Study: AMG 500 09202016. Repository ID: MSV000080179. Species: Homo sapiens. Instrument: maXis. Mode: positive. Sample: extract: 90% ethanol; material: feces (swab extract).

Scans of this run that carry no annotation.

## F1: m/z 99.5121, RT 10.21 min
> 30 %: 97.0091 | 5–30 %: 88.0048 / 89.0033 / 96.0083 / 97.0300 / 98.0062

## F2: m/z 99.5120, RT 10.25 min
> 30 %: 87.0031 / 96.0092 / 97.0095 | 5–30 %: 88.0027 / 92.9484 | ≤ 5 %: 77.9968 / 79.0176 / 98.0107

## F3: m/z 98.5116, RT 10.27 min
> 30 %: 87.0027 / 96.0091 / 97.0084 | 5–30 %: 88.0048 / 88.0270 / 88.9523 / 88.9996 / 95.0092 / 96.0318

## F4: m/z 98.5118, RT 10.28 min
> 30 %: 87.0032 / 96.0097 | 5–30 %: 86.0094 / 96.1002 / 97.0102 | ≤ 5 %: 88.0218 / 96.0534

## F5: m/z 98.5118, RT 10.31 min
> 30 %: 87.0054 / 96.0099 | 5–30 %: 90.9466 / 97.0099

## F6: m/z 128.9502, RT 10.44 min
> 30 %: 114.9714 / 128.9485 | 5–30 %: 90.9502 / 91.9551 / 109.9557 / 111.9837 / 113.9782 / 114.0452 / 114.9362 / 125.9623

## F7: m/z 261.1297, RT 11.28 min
> 30 %: 261.1303 | 5–30 %: 155.9759 / 196.9193 / 204.9431 / 224.1337 / 227.8897 / 234.0206 / 243.8415 / 249.0873 / 259.1160 | ≤ 5 %: 163.0039

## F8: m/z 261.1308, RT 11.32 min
> 30 %: 261.1288 | 5–30 %: 80.9478 / 119.0864 / 164.9091 / 198.1835 / 215.0212 / 237.9424 / 259.1267

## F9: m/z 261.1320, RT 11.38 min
> 30 %: 261.1314 | 5–30 %: 121.1042 / 147.9534 / 231.9034 / 259.0793 / 259.2450 | ≤ 5 %: 236.8713

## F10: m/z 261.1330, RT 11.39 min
> 30 %: 261.1351 | 5–30 %: 144.9750 / 176.9427 / 186.9361 / 213.9697 / 232.8038 / 254.9573 | ≤ 5 %: 259.1201

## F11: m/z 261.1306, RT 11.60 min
> 30 %: 261.1318 | 5–30 %: 199.1681 / 200.8731 / 210.9756 / 222.8976

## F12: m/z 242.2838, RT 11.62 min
> 30 %: 242.2829 | 5–30 %: 241.1099 | ≤ 5 %: 241.2034

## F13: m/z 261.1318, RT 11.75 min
> 30 %: 261.1309 | 5–30 %: 201.0772 / 231.2532 / 255.9088 / 259.1140 | ≤ 5 %: 206.8774

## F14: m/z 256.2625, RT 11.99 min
> 30 %: 256.2652 | 5–30 %: 88.0756 / 102.0945 | ≤ 5 %: 155.0519 / 210.1829 / 213.9225

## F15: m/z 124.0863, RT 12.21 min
> 30 %: 124.0875 | 5–30 %: 84.0822

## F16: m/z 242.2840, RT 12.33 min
> 30 %: 242.2843 | 5–30 %: 226.2231

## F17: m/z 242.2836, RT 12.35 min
> 30 %: 242.2868 | 5–30 %: 85.1044 / 203.8815

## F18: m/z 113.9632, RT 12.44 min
> 30 %: 90.9459 / 113.9658

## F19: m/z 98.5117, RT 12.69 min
> 30 %: 87.0040 / 88.0054 / 96.0096 / 97.0103 | 5–30 %: 86.0052 / 95.0080

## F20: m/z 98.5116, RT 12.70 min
> 30 %: 87.0043 / 96.0095 / 97.0079 | 5–30 %: 86.0070 / 88.0040 / 88.9494 / 90.9467 / 95.0107 | ≤ 5 %: 88.9982

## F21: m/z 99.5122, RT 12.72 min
> 30 %: 87.0041 / 96.0087 / 97.0103 | 5–30 %: 88.0042 / 92.9480 / 98.0037 | ≤ 5 %: 87.8914 / 87.9817 / 88.0530

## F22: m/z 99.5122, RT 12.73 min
> 30 %: 87.0029 / 88.0044 / 96.0087 / 97.0088 | 5–30 %: 82.9969 / 83.9959 / 88.0233 / 90.9464 / 98.0087
